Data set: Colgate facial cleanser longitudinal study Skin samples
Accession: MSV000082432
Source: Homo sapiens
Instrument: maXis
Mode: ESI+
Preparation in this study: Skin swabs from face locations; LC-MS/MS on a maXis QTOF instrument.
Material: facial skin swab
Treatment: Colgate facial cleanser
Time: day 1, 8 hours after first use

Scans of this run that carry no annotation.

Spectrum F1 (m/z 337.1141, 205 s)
- 335.173 | 100
- 335.140 | 13
- 321.193 | 14
- 321.154 | 18
- 320.181 | 15
- 317.196 | 10
- 301.130 | 20
- 299.129 | 11
- 207.127 | 11
- 205.079 | 12
- 201.110 | 11
- 191.082 | 10
- 179.105 | 13
- 117.066 | 13

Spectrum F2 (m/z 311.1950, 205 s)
- 309.156 | 57
- 295.227 | 52
- 295.150 | 62
- 293.162 | 53
- 278.127 | 59
- 275.166 | 54
- 234.146 | 53
- 219.126 | 54
- 211.146 | 53
- 193.148 | 100
- 175.101 | 56
- 148.118 | 51
- 125.086 | 62
- 109.098 | 64

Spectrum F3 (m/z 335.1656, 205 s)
- 335.169 | 100
- 333.188 | 16
- 333.162 | 18
- 301.162 | 6
- 245.109 | 5
- 241.064 | 6
- 223.140 | 5
- 205.119 | 5
- 197.089 | 6
- 191.138 | 7
- 167.064 | 7
- 149.053 | 7
- 105.063 | 7
- 97.062 | 5

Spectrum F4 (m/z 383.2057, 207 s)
- 383.203 | 100
- 381.209 | 84
- 381.178 | 85
- 367.173 | 34
- 347.176 | 29
- 345.059 | 24
- 265.148 | 45
- 250.124 | 30
- 243.129 | 35
- 223.131 | 26
- 219.119 | 31
- 186.060 | 32
- 185.107 | 25
- 137.058 | 35

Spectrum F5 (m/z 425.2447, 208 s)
- 423.235 | 100
- 423.205 | 34
- 423.159 | 44
- 407.232 | 33
- 407.200 | 45
- 391.243 | 54
- 389.170 | 25
- 387.190 | 25
- 327.251 | 33
- 249.149 | 25
- 191.071 | 35
- 175.115 | 25
- 113.057 | 24
- 107.077 | 24

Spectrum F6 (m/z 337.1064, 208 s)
- 335.212 | 100
- 335.173 | 44
- 311.215 | 32
- 305.177 | 23
- 300.163 | 23
- 279.080 | 25
- 251.129 | 32
- 209.082 | 26
- 187.109 | 26
- 164.119 | 23
- 157.099 | 23
- 157.048 | 25
- 153.084 | 21
- 145.082 | 22

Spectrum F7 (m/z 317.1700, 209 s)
- 299.180 | 7
- 281.161 | 32
- 262.139 | 6
- 188.129 | 6
- 188.109 | 12
- 187.119 | 29
- 177.126 | 6
- 162.088 | 6
- 159.075 | 7
- 149.060 | 22
- 146.052 | 7
- 133.063 | 19
- 111.083 | 8
- 107.047 | 100

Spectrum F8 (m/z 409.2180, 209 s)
- 407.241 | 100
- 407.204 | 98
- 393.257 | 38
- 293.222 | 43
- 251.165 | 39
- 215.163 | 40
- 197.099 | 40
- 183.061 | 39
- 173.148 | 41
- 165.098 | 61
- 149.131 | 42
- 133.067 | 37
- 121.103 | 39
- 111.044 | 43

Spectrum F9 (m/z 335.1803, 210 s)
- 335.180 | 100
- 333.163 | 35
- 303.144 | 11
- 290.155 | 18
- 249.113 | 16
- 239.147 | 12
- 211.111 | 17
- 207.036 | 12
- 185.158 | 19
- 167.072 | 14
- 153.092 | 12
- 128.077 | 12
- 123.082 | 12
- 107.048 | 27

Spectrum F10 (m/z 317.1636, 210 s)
- 299.158 | 31
- 299.132 | 32
- 297.176 | 29
- 281.151 | 41
- 263.142 | 26
- 237.159 | 23
- 233.112 | 24
- 187.109 | 41
- 151.072 | 30
- 133.064 | 23
- 121.068 | 23
- 112.079 | 25
- 107.049 | 100
- 83.050 | 31

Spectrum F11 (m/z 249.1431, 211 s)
- 249.145 | 100
- 247.123 | 14
- 231.157 | 11
- 221.160 | 11
- 191.141 | 12
- 191.106 | 10
- 190.088 | 14
- 188.077 | 12
- 169.084 | 15
- 161.101 | 12
- 151.034 | 16
- 145.103 | 12
- 120.082 | 13
- 89.054 | 14

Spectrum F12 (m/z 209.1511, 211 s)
- 209.151 | 63
- 191.131 | 23
- 181.122 | 28
- 177.044 | 32
- 174.140 | 20
- 167.136 | 34
- 166.111 | 23
- 165.126 | 100
- 151.113 | 27
- 149.052 | 44
- 135.080 | 19
- 127.075 | 5
- 119.091 | 16
- 107.074 | 21

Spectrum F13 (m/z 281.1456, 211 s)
- 281.145 | 100
- 224.082 | 24
- 209.070 | 24
- 189.115 | 29
- 181.099 | 27
- 179.092 | 24
- 167.096 | 23
- 163.071 | 26
- 158.067 | 31
- 143.109 | 24
- 143.096 | 23
- 107.056 | 26
- 105.070 | 28
- 99.041 | 25

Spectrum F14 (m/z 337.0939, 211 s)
- 335.196 | 100
- 335.146 | 47
- 319.202 | 35
- 297.032 | 37
- 277.015 | 34
- 273.082 | 35
- 263.112 | 36
- 239.130 | 56
- 211.091 | 31
- 181.053 | 31
- 135.124 | 32
- 123.035 | 30
- 99.084 | 39
- 93.060 | 32

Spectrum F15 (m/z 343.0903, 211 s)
- 341.197 | 24
- 325.217 | 20
- 309.116 | 19
- 265.182 | 19
- 263.129 | 18
- 207.077 | 20
- 199.058 | 19
- 188.148 | 17
- 182.066 | 22
- 181.099 | 19
- 181.046 | 100
- 173.133 | 30
- 163.079 | 74
- 161.115 | 17

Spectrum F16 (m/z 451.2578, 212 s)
- 449.250 | 75
- 449.224 | 75
- 449.201 | 100
- 449.174 | 58
- 433.207 | 53
- 349.212 | 51
- 335.192 | 43
- 307.208 | 42
- 267.138 | 43
- 265.100 | 45
- 235.070 | 45
- 177.097 | 53
- 169.094 | 56
- 121.037 | 45

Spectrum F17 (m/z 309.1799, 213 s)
- 309.181 | 100
- 307.161 | 16
- 299.121 | 12
- 293.205 | 19
- 268.095 | 11
- 263.069 | 12
- 239.188 | 14
- 187.123 | 15
- 181.165 | 14
- 165.025 | 12
- 162.075 | 13
- 133.103 | 12
- 121.059 | 16
- 96.057 | 13

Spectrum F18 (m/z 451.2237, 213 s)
- 449.252 | 100
- 435.292 | 27
- 431.230 | 30
- 352.175 | 28
- 293.139 | 52
- 289.131 | 36
- 239.118 | 47
- 215.098 | 26
- 190.061 | 30
- 183.104 | 40
- 165.104 | 28
- 151.030 | 26
- 123.048 | 27
- 109.065 | 34

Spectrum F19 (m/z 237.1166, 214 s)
- 237.114 | 100
- 235.107 | 14
- 226.041 | 10
- 220.149 | 13
- 219.201 | 9
- 219.118 | 13
- 191.110 | 13
- 179.122 | 26
- 155.100 | 3
- 108.090 | 8
- 96.089 | 15

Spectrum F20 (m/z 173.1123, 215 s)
- 156.103 | 17
- 155.109 | 100
- 149.950 | 15
- 149.086 | 15
- 119.085 | 27
- 107.087 | 23
- 95.092 | 61
- 95.075 | 48
- 93.057 | 21

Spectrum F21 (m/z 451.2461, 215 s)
- 451.244 | 100
- 449.230 | 22
- 435.238 | 10
- 433.234 | 19
- 413.073 | 8
- 335.160 | 8
- 335.123 | 8
- 304.060 | 8
- 267.155 | 9
- 250.073 | 9
- 249.133 | 13
- 248.100 | 8
- 217.140 | 17
- 155.121 | 8

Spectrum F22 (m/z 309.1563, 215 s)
- 309.152 | 100
- 307.142 | 16
- 271.149 | 12
- 233.113 | 13
- 219.060 | 11
- 211.169 | 12
- 211.135 | 11
- 165.059 | 10
- 159.089 | 10
- 155.107 | 11
- 131.045 | 13
- 111.081 | 10
- 109.068 | 14
- 99.079 | 11

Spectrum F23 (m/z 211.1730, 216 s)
- 193.174 | 60
- 193.155 | 87
- 175.155 | 40
- 175.130 | 44
- 149.058 | 32
- 149.042 | 30
- 138.109 | 39
- 135.125 | 100
- 133.107 | 49
- 121.115 | 28
- 119.074 | 54
- 111.111 | 26
- 109.093 | 67
- 95.072 | 32

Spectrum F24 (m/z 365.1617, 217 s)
- 363.188 | 100
- 363.135 | 53
- 309.214 | 41
- 307.155 | 57
- 291.132 | 52
- 255.130 | 57
- 209.130 | 42
- 207.128 | 45
- 189.091 | 66
- 185.139 | 42
- 165.064 | 52
- 161.089 | 51
- 99.052 | 54
- 82.029 | 43

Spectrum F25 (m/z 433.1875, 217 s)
- 431.249 | 56
- 431.185 | 62
- 415.165 | 50
- 415.112 | 51
- 361.209 | 77
- 351.213 | 72
- 350.206 | 70
- 308.191 | 53
- 308.154 | 50
- 307.187 | 62
- 307.159 | 100
- 188.090 | 68
- 167.080 | 77
- 167.052 | 62

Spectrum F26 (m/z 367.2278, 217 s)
- 365.212 | 100
- 365.163 | 64
- 365.095 | 25
- 350.176 | 42
- 298.118 | 29
- 251.118 | 30
- 211.136 | 42
- 184.093 | 25
- 183.118 | 23
- 183.083 | 23
- 169.084 | 24
- 165.099 | 43
- 125.103 | 24
- 123.076 | 32

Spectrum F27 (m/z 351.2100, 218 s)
- 351.211 | 100
- 349.242 | 5
- 349.182 | 21
- 349.137 | 9
- 335.143 | 6
- 316.176 | 5
- 315.209 | 8
- 293.138 | 5
- 213.170 | 5
- 211.121 | 5
- 205.076 | 6
- 189.056 | 5
- 159.109 | 4
- 108.053 | 4

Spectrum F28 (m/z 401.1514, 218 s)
- 384.149 | 35
- 383.173 | 66
- 383.133 | 79
- 351.118 | 42
- 331.107 | 48
- 330.130 | 37
- 330.108 | 60
- 315.090 | 31
- 219.097 | 31
- 217.110 | 36
- 217.080 | 100
- 167.064 | 77
- 166.085 | 33
- 163.033 | 32

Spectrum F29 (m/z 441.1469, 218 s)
- 441.141 | 100
- 439.292 | 27
- 439.254 | 55
- 439.218 | 32
- 423.305 | 32
- 377.221 | 28
- 303.158 | 30
- 291.121 | 28
- 265.090 | 32
- 245.133 | 26
- 235.119 | 33
- 147.137 | 23
- 137.060 | 24
- 99.043 | 25

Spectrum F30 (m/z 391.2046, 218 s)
- 389.236 | 100
- 389.213 | 98
- 389.162 | 50
- 358.236 | 42
- 333.194 | 40
- 333.140 | 90
- 221.136 | 40
- 217.006 | 38
- 207.160 | 40
- 203.082 | 51
- 189.085 | 48
- 167.075 | 39
- 125.093 | 45
- 113.063 | 39
